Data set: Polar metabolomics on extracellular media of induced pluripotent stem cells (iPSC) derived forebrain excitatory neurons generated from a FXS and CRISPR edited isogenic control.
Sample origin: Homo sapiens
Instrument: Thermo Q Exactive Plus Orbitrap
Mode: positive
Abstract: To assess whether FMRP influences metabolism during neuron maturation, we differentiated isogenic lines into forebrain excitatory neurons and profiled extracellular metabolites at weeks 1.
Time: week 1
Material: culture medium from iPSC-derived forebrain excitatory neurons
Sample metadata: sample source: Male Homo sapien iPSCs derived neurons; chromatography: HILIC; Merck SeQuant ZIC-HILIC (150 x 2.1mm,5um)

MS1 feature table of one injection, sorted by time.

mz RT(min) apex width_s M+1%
87.100 3.95 4.9e4 35 -
434.098 3.95 4.7e4 25 -
104.037 3.95 4.4e4 45 -
187.098 3.98 5.4e4 58 -
194.129 3.98 3.5e4 19 -
138.103 4.00 1.4e5 146 -
156.066 4.00 5.5e4 13 -
197.129 4.00 5.3e4 57 -
226.012 4.00 4.9e4 51 -
142.123 4.00 3.5e4 13 -
225.123 4.00 3.4e4 28 -
167.082 4.03 9.5e4 88 -
151.058 4.03 6.1e4 29 -
165.066 4.03 3.4e4 28 -
113.071 4.05 4.7e5 57 -
118.123 4.05 4.6e5 20 -
109.076 4.05 2.7e5 146 -
177.113 4.05 1.0e5 61 -
162.103 4.05 8.9e4 93 -
176.093 4.05 8.3e4 107 -
166.975 4.05 7.7e4 75 -
178.116 4.05 7.2e4 22 -
236.164 4.05 5.6e4 46 -
236.092 4.05 4.7e4 23 -
139.061 4.05 3.6e4 10 -
217.119 4.08 6.2e4 25 -
121.051 4.08 3.9e4 20 -
156.138 4.08 3.7e4 23 -
274.910 4.08 3.2e4 7 -
133.101 4.08 2.8e4 12 -
156.102 4.12 6.4e4 109 -
206.067 4.12 4.8e4 23 -
114.111 4.12 3.6e4 16 -
177.088 4.12 3.3e4 12 -
168.946 4.12 2.9e4 15 -
277.199 4.15 2.0e5 156 -
459.148 4.15 7.8e4 42 -
234.185 4.15 7.5e4 41 -
180.088 4.15 5.1e4 48 -
160.133 4.15 4.4e4 29 -
169.142 4.15 3.9e4 19 -
194.092 4.15 3.4e4 19 -
141.139 4.15 3.3e4 12 -
421.173 4.15 2.9e4 15 -
212.033 4.17 1.0e5 74 -
176.035 4.17 5.2e4 32 -
170.118 4.20 5.9e4 49 -
201.139 4.20 4.4e4 32 -
124.041 4.20 3.6e4 28 -
149.060 4.20 3.5e4 10 -
188.107 4.20 3.3e4 17 -
74.099 4.22 4.1e4 22 -
149.096 4.22 4.0e4 16 -
193.123 4.25 3.8e4 16 -
128.071 4.27 3.8e5 28 -
156.991 4.27 1.1e5 103 -
212.105 4.27 4.0e4 12 -
84.064 4.27 3.7e4 12 -
178.086 4.27 2.8e4 9 -
184.108 4.29 4.1e4 17 -
163.076 4.29 3.9e4 19 -
186.087 4.29 3.6e4 10 -
257.149 4.32 1.6e5 28 -
139.988 4.32 8.5e4 88 -
206.117 4.32 6.9e4 61 -
266.080 4.32 5.5e4 20 -
244.098 4.34 3.0e5 22 13
267.173 4.34 8.3e4 23 -
102.067 4.34 7.7e4 104 -
455.185 4.37 7.4e4 20 -
424.108 4.37 2.9e4 15 -
222.085 4.39 3.8e5 19 10
200.103 4.39 1.4e5 13 -
112.051 4.39 1.3e5 108 -
97.992 4.39 1.2e5 52 -
184.181 4.39 4.6e4 32 -
192.102 4.39 4.5e4 36 -
208.181 4.39 4.2e4 28 -
318.077 4.39 3.3e4 15 -
179.118 4.41 8.9e4 20 -
224.114 4.41 7.3e4 30 -
100.087 4.41 4.6e4 29 -
140.038 4.41 4.4e4 17 -
125.082 4.44 2.1e5 157 -
154.086 4.44 1.4e5 26 -
258.134 4.44 8.7e4 26 -
156.981 4.44 6.0e4 81 -
251.070 4.44 3.8e4 22 -
156.113 4.44 3.6e4 26 -
183.076 4.46 2.4e5 17 -
155.082 4.46 1.1e5 39 -
137.071 4.46 9.6e4 62 -
108.056 4.46 6.0e4 104 -
232.083 4.46 5.0e4 26 -
260.072 4.46 4.8e4 19 -
202.922 4.46 4.0e4 32 -
132.066 4.49 1.1e5 20 -
144.928 4.49 1.0e5 58 -
264.082 4.49 7.0e4 15 -
168.150 4.49 5.3e4 38 -
114.111 4.49 3.9e4 13 -
128.090 4.49 3.9e4 10 -
124.040 4.49 3.9e4 16 -
305.124 4.51 3.2e5 23 18
138.066 4.51 2.1e5 146 -
194.067 4.51 1.4e5 32 -
265.112 4.51 1.1e5 32 -
281.107 4.51 9.8e4 33 -
221.092 4.51 6.7e4 10 -
393.297 4.51 6.6e4 91 -
154.061 4.51 5.8e4 62 -
102.055 4.51 5.8e4 38 -
264.109 4.51 5.4e4 22 -
196.108 4.51 5.3e4 32 -
118.092 4.51 5.0e4 32 -
234.918 4.51 4.8e4 67 -
142.061 4.51 4.5e4 36 -
272.186 4.51 3.1e4 10 -
120.066 4.51 3.0e4 13 -
251.096 4.51 2.9e4 10 -
145.134 4.54 2.3e5 154 -
164.067 4.54 1.1e5 55 -
145.069 4.54 7.6e4 36 -
84.045 4.54 6.8e4 146 -
125.071 4.56 3.7e5 119 -
99.056 4.56 3.3e5 154 -
143.154 4.56 2.8e5 28 -
152.082 4.56 2.2e5 65 -
98.060 4.56 1.9e5 114 -
150.103 4.56 1.7e5 152 -
209.103 4.56 1.4e5 36 -
372.319 4.56 1.4e5 159 -
184.097 4.56 1.4e5 22 -
118.091 4.56 1.3e5 84 -
118.083 4.56 8.9e4 46 -
99.067 4.56 7.1e4 49 -
243.103 4.56 7.0e4 16 -
176.082 4.56 5.1e4 22 -
388.342 4.56 4.9e4 10 -
154.050 4.56 4.4e4 16 -
186.087 4.56 4.0e4 10 -
122.071 4.58 3.9e5 157 -
126.066 4.58 3.1e5 182 -
153.077 4.58 7.9e4 12 -
75.056 4.58 6.0e4 91 -
105.074 4.58 4.9e4 39 -
182.056 4.58 4.8e4 9 -
252.025 4.58 4.5e4 25 -
144.113 4.58 4.1e4 35 -
141.051 4.61 5.6e4 77 -
142.123 4.61 4.8e4 23 -
137.107 4.61 4.3e4 22 -
127.062 4.61 3.9e4 20 -
211.137 4.61 3.9e4 9 -
149.082 4.63 2.7e5 143 -
134.071 4.63 2.1e5 147 -
76.076 4.63 1.8e5 147 -
126.055 4.63 1.3e5 32 -
112.076 4.63 7.0e4 42 -
161.082 4.63 6.9e4 109 -
219.124 4.63 6.5e4 32 -
133.080 4.63 5.2e4 10 -
83.086 4.63 4.7e4 35 -
194.129 4.63 4.6e4 20 -
158.040 4.63 4.0e4 12 -
171.138 4.63 3.4e4 9 -
136.087 4.66 3.8e5 120 -
220.133 4.66 1.2e5 100 -
283.122 4.66 9.7e4 49 -
134.118 4.66 7.1e4 23 -
84.064 4.66 4.1e4 17 -
405.199 4.68 1.2e5 81 -
250.043 4.68 8.6e4 9 -
208.133 4.68 7.7e4 61 -
96.056 4.68 6.5e4 83 -
125.038 4.68 6.4e4 91 -
478.165 4.68 5.9e4 9 -
221.115 4.68 4.7e4 20 -
115.087 4.71 4.1e5 77 -
210.134 4.71 3.7e5 17 -
150.077 4.71 2.6e5 123 -
128.082 4.71 1.8e5 153 -
70.066 4.71 1.6e5 163 -
110.060 4.71 1.2e5 94 -
138.055 4.71 1.1e5 67 -
137.071 4.71 8.0e4 11 -
151.061 4.71 7.2e4 9 -
203.111 4.71 6.3e4 23 -
245.149 4.71 5.6e4 38 -
203.183 4.71 5.0e4 6 -
156.077 4.73 2.8e5 62 -
104.058 4.73 2.2e5 6 -
179.093 4.73 1.6e5 152 -
267.077 4.73 1.4e5 19 -
146.081 4.73 1.0e5 54 -
193.108 4.73 9.8e4 58 -
153.066 4.73 9.6e4 20 -
130.098 4.73 9.6e4 22 -
204.124 4.73 6.1e4 146 -
198.124 4.73 5.3e4 33 -
